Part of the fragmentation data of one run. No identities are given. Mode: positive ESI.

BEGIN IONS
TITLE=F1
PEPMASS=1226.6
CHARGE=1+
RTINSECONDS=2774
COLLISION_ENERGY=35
1209.5 2
1208.5 7
1081.6 3
1080.5 16
1065.5 3
1064.6 10
1063.9 3
938.4 6
921.3 2
920.4 3
792.3 3
774.3 3
756.4 5
738.5 3
630.2 2
615.4 2
614.2 8
596.3 2
469.3 13
468.2 100
466.3 6
450.3 16
END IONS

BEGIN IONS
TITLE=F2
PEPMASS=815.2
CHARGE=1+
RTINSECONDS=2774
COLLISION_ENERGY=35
800.9 14
798.6 6
797.4 37
796.2 5
776.1 6
745.4 39
742.0 19
727.6 8
725.0 11
703.5 28
669.4 100
652.7 6
647.6 7
632.4 7
563.8 6
563.1 28
560.0 10
557.2 5
495.2 9
493.4 5
468.3 14
417.0 5
END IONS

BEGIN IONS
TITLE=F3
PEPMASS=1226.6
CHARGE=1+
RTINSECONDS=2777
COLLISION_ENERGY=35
1208.5 11
1080.6 17
1064.5 17
1062.4 1
1046.6 2
938.3 6
920.3 5
918.5 2
902.4 2
792.3 2
774.4 2
756.4 4
738.3 2
630.3 2
614.4 8
612.3 3
596.4 3
468.2 100
466.3 6
450.3 13
432.2 2
414.3 1
END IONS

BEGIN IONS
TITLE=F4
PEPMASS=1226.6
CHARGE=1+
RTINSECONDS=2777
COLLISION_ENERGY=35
1209.5 4
1208.5 7
1081.5 4
1080.5 9
1065.5 4
1064.5 8
939.5 2
938.4 6
920.3 5
792.4 2
774.3 2
756.4 4
738.4 2
614.1 7
612.4 2
596.3 2
469.3 12
468.2 100
466.2 8
451.2 3
450.2 13
432.3 2
END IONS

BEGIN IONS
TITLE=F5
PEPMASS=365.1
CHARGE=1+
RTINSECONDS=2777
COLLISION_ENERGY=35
356.0 10
354.6 3
348.6 4
347.1 24
346.1 7
342.2 5
333.5 5
329.4 9
321.0 6
319.1 7
308.3 3
301.8 4
289.4 3
261.3 5
231.2 3
222.8 4
218.1 5
215.1 3
178.9 4
164.8 7
146.9 100
119.1 6
END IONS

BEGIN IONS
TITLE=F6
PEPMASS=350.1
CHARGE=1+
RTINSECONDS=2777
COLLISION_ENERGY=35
332.1 3
315.0 3
306.1 100
288.1 4
175.1 2
120.0 3
END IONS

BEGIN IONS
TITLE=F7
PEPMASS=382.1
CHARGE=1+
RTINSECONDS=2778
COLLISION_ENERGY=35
364.7 93
364.0 11
363.1 2
164.1 1
146.9 100
118.9 2
END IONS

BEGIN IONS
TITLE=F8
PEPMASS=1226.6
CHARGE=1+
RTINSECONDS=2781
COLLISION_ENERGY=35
1208.5 8
1181.7 2
1080.6 13
1064.6 18
1046.5 3
938.4 8
920.4 6
918.4 4
792.2 2
776.3 2
774.3 4
758.2 2
756.4 4
738.4 3
630.2 2
614.3 9
612.2 2
596.3 3
468.2 100
466.3 7
450.3 13
432.3 2
END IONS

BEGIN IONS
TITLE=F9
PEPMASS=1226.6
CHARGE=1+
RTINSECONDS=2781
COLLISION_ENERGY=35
1209.6 3
1208.5 6
1081.6 5
1080.4 11
1065.6 4
1064.6 9
1062.6 2
939.5 2
938.4 4
920.3 6
902.5 3
774.3 3
756.4 4
738.5 2
630.3 2
614.4 8
612.3 3
596.4 3
469.4 10
468.2 100
466.3 7
450.2 15
END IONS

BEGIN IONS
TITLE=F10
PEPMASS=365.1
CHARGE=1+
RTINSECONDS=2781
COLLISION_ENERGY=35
356.3 4
347.2 20
346.3 11
338.4 2
328.3 5
327.6 2
319.1 4
301.0 2
299.1 2
294.2 2
293.1 2
262.2 2
253.1 2
245.2 3
243.3 2
213.0 2
201.3 2
186.2 4
169.0 2
164.9 3
147.0 100
119.0 4
END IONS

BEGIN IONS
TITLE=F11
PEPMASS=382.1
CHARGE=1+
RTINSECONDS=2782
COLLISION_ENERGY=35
364.7 84
363.9 7
147.0 100
118.9 2
END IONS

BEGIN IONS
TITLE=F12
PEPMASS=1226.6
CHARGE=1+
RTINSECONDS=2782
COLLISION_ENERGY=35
1210.6 3
1209.5 10
1082.5 3
1081.4 15
1066.5 3
1065.5 21
1064.5 2
1063.5 3
939.5 4
938.5 3
921.4 5
920.5 4
775.2 4
757.4 4
615.4 5
614.2 6
470.4 6
469.2 59
468.2 100
466.2 7
451.3 6
450.3 13
END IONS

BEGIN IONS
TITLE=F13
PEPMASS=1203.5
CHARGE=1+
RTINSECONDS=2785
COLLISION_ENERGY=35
1165.4 100
END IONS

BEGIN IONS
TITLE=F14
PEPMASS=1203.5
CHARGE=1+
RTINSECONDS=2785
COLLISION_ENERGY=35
1186.0 44
1144.6 38
1065.2 54
1036.2 93
935.1 63
908.3 26
897.5 39
877.3 100
611.8 17
576.2 28
END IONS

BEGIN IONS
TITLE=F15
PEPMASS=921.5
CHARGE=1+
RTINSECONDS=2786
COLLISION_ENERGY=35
903.5 86
888.9 100
882.1 76
877.5 56
793.4 43
790.0 41
776.5 43
771.4 54
759.5 99
758.3 29
742.9 55
678.8 14
655.4 28
531.1 63
529.8 8
519.0 48
511.3 19
497.1 12
492.9 14
442.4 32
390.0 29
331.4 73
END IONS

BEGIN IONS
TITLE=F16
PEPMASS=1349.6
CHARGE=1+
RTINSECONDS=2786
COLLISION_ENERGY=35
1349.9 63
1330.5 60
1202.2 100
1137.8 25
1065.9 28
777.0 28
469.2 67
416.4 46
END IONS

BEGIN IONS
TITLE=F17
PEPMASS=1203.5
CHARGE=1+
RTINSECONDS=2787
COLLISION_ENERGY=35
1146.3 100
1077.9 93
1000.7 75
357.1 19
END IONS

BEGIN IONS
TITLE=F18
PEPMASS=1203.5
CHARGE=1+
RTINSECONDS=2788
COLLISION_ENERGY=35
1183.4 100
1178.9 58
1175.2 29
1142.4 43
1035.7 9
990.8 12
901.8 24
879.7 18
636.5 14
END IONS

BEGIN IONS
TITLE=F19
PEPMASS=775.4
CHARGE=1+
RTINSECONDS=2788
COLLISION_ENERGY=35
775.5 21
758.5 100
740.4 24
736.2 39
732.4 49
726.2 49
722.3 25
701.4 54
679.0 15
630.1 33
614.2 26
562.3 23
528.4 36
510.3 53
509.6 25
468.5 44
452.4 17
432.1 27
308.1 24
306.1 48
305.1 50
301.2 12
END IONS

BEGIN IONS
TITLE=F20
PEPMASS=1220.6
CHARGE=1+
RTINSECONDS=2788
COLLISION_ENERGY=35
1089.7 100
990.2 46
865.8 71
766.1 83
654.1 36
END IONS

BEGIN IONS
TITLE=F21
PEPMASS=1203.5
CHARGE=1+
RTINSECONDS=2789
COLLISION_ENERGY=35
1186.2 20
1176.3 100
1133.4 44
1122.9 84
1059.7 36
969.2 76
794.7 38
683.2 58
END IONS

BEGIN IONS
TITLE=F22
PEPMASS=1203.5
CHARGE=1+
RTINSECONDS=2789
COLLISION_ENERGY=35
1159.9 61
921.8 100
630.2 44
END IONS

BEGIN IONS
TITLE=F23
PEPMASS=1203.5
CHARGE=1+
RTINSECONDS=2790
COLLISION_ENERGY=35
1186.7 54
1160.5 20
1119.0 48
1075.6 100
1036.3 19
712.9 37
672.3 25
515.6 13
456.2 21
END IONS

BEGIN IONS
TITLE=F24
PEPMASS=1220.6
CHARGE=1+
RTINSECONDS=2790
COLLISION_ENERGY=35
1203.0 100
1176.6 9
1157.5 10
1090.2 30
990.2 13
979.0 15
978.2 6
958.3 4
858.1 31
END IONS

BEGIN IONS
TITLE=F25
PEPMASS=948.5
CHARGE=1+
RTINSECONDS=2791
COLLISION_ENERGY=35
930.5 7
912.6 1
786.4 78
768.3 7
630.4 14
624.4 3
612.3 4
606.5 1
468.2 100
466.2 6
450.3 10
432.2 3
408.2 1
306.1 7
END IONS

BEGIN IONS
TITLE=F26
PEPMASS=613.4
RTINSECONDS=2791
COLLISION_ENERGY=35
604.8 16
603.8 15
596.4 20
595.3 54
578.5 9
577.2 11
569.3 100
549.1 9
464.5 12
451.0 47
449.5 13
441.4 10
407.1 13
391.2 15
373.1 29
317.4 10
307.2 10
306.6 12
270.4 20
269.5 10
244.9 12
177.1 11
END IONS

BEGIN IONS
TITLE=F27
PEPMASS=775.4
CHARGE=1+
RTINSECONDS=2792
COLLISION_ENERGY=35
757.3 13
756.4 23
741.9 6
731.4 11
730.4 44
719.1 9
661.1 7
636.0 6
613.4 5
612.5 10
595.5 8
559.2 6
526.4 8
509.3 40
508.4 100
468.0 17
307.1 8
306.1 49
305.3 22
289.1 6
288.0 6
287.2 27
END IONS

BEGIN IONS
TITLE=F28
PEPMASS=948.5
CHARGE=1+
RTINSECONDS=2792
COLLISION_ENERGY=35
930.5 10
786.4 74
768.4 9
630.4 13
624.5 4
612.3 4
468.3 100
466.2 7
450.3 9
432.3 4
414.3 1
408.2 1
306.2 7
END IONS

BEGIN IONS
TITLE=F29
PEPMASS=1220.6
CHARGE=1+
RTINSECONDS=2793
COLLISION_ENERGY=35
1090.1 40
1058.7 71
1054.2 100
990.1 22
979.1 53
959.5 76
904.4 18
878.4 42
867.4 15
779.2 13
END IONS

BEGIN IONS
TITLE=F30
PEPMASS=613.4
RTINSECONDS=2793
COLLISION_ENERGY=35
595.2 44
570.3 9
569.4 100
551.2 9
548.4 8
531.0 9
523.6 14
492.4 19
484.1 6
466.8 17
451.1 39
433.1 9
413.5 14
407.1 16
373.0 14
344.4 12
329.3 10
309.2 6
305.2 14
287.3 24
271.0 7
269.2 27
END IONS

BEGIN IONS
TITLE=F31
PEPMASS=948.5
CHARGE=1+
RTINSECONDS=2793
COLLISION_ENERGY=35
931.4 4
930.5 8
787.5 24
786.4 56
769.4 2
768.4 5
631.3 4
630.3 14
625.5 1
624.4 2
612.3 3
469.4 17
468.3 100
466.2 7
451.3 2
450.3 7
432.2 3
408.3 1
306.1 7
END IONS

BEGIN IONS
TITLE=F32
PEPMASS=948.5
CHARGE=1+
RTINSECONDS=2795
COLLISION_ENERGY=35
930.5 10
912.4 1
786.4 62
768.4 10
630.3 12
624.4 3
612.4 3
468.2 100
466.4 5
450.2 9
432.3 3
306.2 6
END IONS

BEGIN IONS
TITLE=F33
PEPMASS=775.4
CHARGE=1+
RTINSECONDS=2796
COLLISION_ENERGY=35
757.3 29
756.4 26
753.1 16
732.5 11
731.5 43
730.4 18
714.9 14
701.7 8
674.7 14
613.3 28
612.3 14
595.1 12
594.3 10
566.3 9
509.4 35
508.4 100
467.2 18
451.1 11
403.0 11
367.4 7
306.3 25
294.2 7
END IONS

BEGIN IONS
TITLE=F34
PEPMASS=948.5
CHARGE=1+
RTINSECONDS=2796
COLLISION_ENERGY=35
931.5 5
930.4 9
787.4 24
786.4 55
769.4 3
768.4 6
631.3 1
630.3 14
625.4 1
624.4 2
612.3 2
469.3 19
468.2 100
466.2 6
451.3 2
450.2 9
432.3 4
408.3 1
306.2 8
END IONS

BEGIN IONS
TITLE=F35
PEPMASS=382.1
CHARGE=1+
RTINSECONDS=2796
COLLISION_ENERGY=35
364.7 87
363.3 4
308.4 1
146.9 100
119.0 2
END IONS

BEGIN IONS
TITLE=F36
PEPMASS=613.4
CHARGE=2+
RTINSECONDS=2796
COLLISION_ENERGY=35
1079.1 22
668.8 13
595.7 38
595.1 100
570.7 24
569.1 85
551.0 14
539.9 45
492.2 19
485.4 12
467.1 33
451.2 62
433.4 32
415.1 56
413.1 21
408.2 17
362.5 12
305.1 65
287.2 42
281.4 11
269.2 57
187.2 23
END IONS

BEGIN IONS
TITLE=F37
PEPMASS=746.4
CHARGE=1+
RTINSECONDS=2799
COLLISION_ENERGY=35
705.6 2
669.4 3
406.4 75
363.2 3
347.2 22
345.2 100
327.3 9
301.2 2
283.1 5
277.2 8
273.2 3
265.2 3
255.2 8
241.2 2
239.2 2
233.1 2
229.2 2
227.2 12
225.2 2
215.0 4
213.2 4
208.9 2
END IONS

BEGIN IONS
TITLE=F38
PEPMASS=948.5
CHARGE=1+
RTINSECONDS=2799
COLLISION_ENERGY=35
931.4 5
930.4 10
787.4 25
786.4 61
769.4 3
768.4 8
631.3 3
630.3 14
624.4 3
612.2 4
469.3 19
468.2 100
466.2 7
451.3 1
450.2 8
432.2 4
408.3 1
306.1 6
END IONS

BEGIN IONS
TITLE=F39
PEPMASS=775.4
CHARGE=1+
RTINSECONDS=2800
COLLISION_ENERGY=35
756.5 100
754.0 25
751.2 47
730.8 26
722.2 17
702.2 31
653.6 30
622.1 16
614.4 14
613.3 16
593.4 14
526.0 17
509.4 34
508.3 47
468.1 31
466.7 45
456.1 14
432.3 17
421.1 14
308.1 24
306.3 25
287.3 19
END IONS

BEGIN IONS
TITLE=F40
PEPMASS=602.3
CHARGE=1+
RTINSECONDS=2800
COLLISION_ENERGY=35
584.6 2
583.9 2
560.4 1
541.1 1
468.2 20
466.1 3
450.2 68
440.3 100
432.2 49
414.3 2
408.3 3
372.4 2
306.3 4
288.2 14
270.1 4
252.1 4
END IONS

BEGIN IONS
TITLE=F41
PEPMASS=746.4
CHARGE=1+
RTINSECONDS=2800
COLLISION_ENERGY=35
669.5 2
584.6 2
453.7 2
407.3 15
406.3 59
363.4 4
348.3 4
347.3 26
346.2 19
345.2 100
327.3 5
301.2 5
283.2 7
278.2 3
277.0 7
265.2 4
255.2 7
233.2 2
229.3 2
227.1 6
223.2 3
213.2 2
END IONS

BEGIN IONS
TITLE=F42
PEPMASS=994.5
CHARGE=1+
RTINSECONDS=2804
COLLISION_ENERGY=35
950.5 100
908.5 11
832.4 1
406.4 4
404.4 2
345.2 3
END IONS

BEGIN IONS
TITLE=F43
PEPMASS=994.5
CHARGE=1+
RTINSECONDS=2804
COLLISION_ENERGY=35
951.5 77
950.5 100
909.6 9
908.5 10
422.4 1
407.3 1
406.3 5
404.4 2
347.3 1
346.3 1
345.2 5
END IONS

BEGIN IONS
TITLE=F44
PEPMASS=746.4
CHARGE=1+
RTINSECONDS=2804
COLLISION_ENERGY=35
728.2 3
710.7 2
669.3 5
489.3 2
406.3 54
363.3 4
347.4 21
345.2 100
329.4 2
327.2 5
301.2 2
283.3 8
277.1 10
273.2 2
265.0 5
255.2 6
239.4 2
233.2 3
227.0 5
225.1 3
213.0 2
209.2 2
END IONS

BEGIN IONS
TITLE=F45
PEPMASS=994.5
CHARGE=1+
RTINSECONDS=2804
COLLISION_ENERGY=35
952.6 67
951.5 100
950.8 11
910.5 5
909.5 10
833.5 1
407.4 4
406.4 4
405.3 2
404.3 2
347.2 1
346.2 2
345.2 2
END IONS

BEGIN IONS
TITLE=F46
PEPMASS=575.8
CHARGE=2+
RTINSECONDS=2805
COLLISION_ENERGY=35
969.5 4
965.3 4
852.4 2
822.4 4
782.5 19
781.4 100
709.4 2
684.4 7
566.9 2
564.4 2
562.0 4
485.4 5
467.3 6
371.2 5
370.2 68
353.2 3
352.3 5
342.3 2
341.2 2
329.2 2
281.2 4
257.2 2
END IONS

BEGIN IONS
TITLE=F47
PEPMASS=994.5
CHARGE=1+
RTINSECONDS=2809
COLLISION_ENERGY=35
950.5 100
908.5 12
406.4 5
404.3 2
347.2 1
345.3 4
END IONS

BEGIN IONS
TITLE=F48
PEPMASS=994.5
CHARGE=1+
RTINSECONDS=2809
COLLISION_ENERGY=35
951.6 80
950.5 100
909.5 9
908.5 11
422.3 1
407.4 2
406.3 5
404.4 2
347.4 1
345.2 6
END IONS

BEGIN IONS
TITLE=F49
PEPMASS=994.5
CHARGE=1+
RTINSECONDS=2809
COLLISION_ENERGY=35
952.5 58
951.4 100
910.5 6
909.6 9
908.7 1
407.3 3
406.3 4
405.4 1
404.4 2
347.3 1
346.3 2
345.3 3
END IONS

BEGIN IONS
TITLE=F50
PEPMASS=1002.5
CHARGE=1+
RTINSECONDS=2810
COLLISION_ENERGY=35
958.3 65
942.0 31
870.4 25
840.5 16
822.5 30
783.1 42
741.2 27
716.4 43
669.5 26
664.3 42
661.0 58
598.8 100
408.5 24
END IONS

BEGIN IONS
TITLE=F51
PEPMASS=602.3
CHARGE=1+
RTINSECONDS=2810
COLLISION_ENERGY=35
584.3 2
512.1 2
468.3 15
466.3 6
450.2 72
440.3 100
432.3 47
414.2 3
408.3 5
372.3 2
306.2 3
288.2 11
270.2 3
252.1 5
END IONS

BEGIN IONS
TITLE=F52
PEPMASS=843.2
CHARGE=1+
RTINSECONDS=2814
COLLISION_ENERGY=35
711.1 100
681.1 17
625.2 1
549.2 15
531.1 2
433.2 7
363.2 1
345.1 2
343.3 3
327.2 1
301.1 54
286.1 7
258.1 4
END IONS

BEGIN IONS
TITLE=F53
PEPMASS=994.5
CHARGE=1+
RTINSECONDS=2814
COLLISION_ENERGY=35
950.5 100
908.6 13
832.4 1
406.3 5
404.4 1
347.3 1
345.3 4
END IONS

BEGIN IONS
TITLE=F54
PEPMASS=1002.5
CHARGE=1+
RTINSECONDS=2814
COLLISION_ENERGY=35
984.4 21
958.8 30
958.2 48
931.5 69
930.3 14
904.3 73
870.2 100
853.3 17
782.4 25
660.2 48
614.1 46
576.0 29
574.3 20
486.3 15
453.1 24
422.5 12
354.2 15
337.3 33
306.3 17
END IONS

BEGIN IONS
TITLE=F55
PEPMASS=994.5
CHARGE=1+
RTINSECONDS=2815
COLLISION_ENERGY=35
951.4 100
950.5 80
909.6 13
908.5 7
832.5 1
422.4 1
407.4 2
406.3 4
404.3 2
347.3 2
346.3 2
345.2 3
END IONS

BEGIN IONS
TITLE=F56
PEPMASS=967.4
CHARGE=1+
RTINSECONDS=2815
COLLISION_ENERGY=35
958.6 36
954.4 67
950.4 13
938.8 14
936.4 55
925.3 30
923.2 24
921.9 29
898.3 29
884.7 100
873.2 24
842.7 21
823.6 18
809.3 53
805.4 29
741.5 27
645.1 36
626.3 26
559.4 6
506.3 85
504.5 7
346.2 8
END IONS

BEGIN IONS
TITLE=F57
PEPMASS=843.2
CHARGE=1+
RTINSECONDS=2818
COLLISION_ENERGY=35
711.1 100
693.2 1
681.1 14
624.9 1
549.1 14
531.2 1
513.2 1
433.2 6
415.2 1
397.0 1
345.1 2
343.2 2
301.1 51
286.1 6
258.1 3
END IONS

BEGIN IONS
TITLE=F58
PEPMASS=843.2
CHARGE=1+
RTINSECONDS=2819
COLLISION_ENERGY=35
753.2 1
712.1 24
711.1 100
682.2 5
681.1 18
625.1 1
550.1 4
549.0 16
531.1 2
434.3 1
433.1 8
397.2 1
345.1 2
343.1 5
327.0 2
302.1 7
301.1 53
286.0 6
258.0 3
END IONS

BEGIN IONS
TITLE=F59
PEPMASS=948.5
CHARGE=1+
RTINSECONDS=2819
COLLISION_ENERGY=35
930.6 20
929.9 2
912.4 1
880.2 2
786.4 17
768.4 3
630.3 3
612.3 1
606.4 2
468.2 100
466.2 9
450.3 11
443.5 3
442.2 1
432.3 5
408.3 2
306.2 8
288.2 2
END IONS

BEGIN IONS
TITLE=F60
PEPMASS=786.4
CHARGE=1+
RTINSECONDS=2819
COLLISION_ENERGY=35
768.3 10
742.4 6
741.2 5
723.5 1
720.7 1
718.5 2
624.3 17
606.4 13
521.5 1
468.3 6
450.1 1
422.3 1
306.1 100
304.2 12
301.3 1
288.2 4
END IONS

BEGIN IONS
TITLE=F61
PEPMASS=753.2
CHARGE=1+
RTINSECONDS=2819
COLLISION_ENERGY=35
735.2 2
734.1 2
709.1 2
667.0 14
535.1 57
517.2 2
505.1 6
491.0 3
449.1 4
431.0 2
413.1 1
287.0 100
END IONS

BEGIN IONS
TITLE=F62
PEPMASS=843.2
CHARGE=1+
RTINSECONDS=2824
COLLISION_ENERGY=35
824.9 1
711.1 100
693.0 2
681.2 12
680.6 1
549.1 14
531.1 1
513.1 1
433.2 7
345.1 2
343.2 3
327.0 1
301.1 53
286.1 7
258.1 3
END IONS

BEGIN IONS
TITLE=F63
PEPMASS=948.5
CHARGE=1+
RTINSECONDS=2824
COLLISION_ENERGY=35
930.5 22
912.4 2
880.4 1
786.4 17
768.3 3
630.3 1
468.2 100
466.2 8
450.3 10
432.3 4
408.3 1
306.1 8
END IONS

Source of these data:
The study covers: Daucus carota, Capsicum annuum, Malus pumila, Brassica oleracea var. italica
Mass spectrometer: LTQ-FT (Thermo Fisher Scientific)
Run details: isolate: KDRI2022_SE62_KP008; tissue: fruit; organism: Capsicum annuum
Dataset: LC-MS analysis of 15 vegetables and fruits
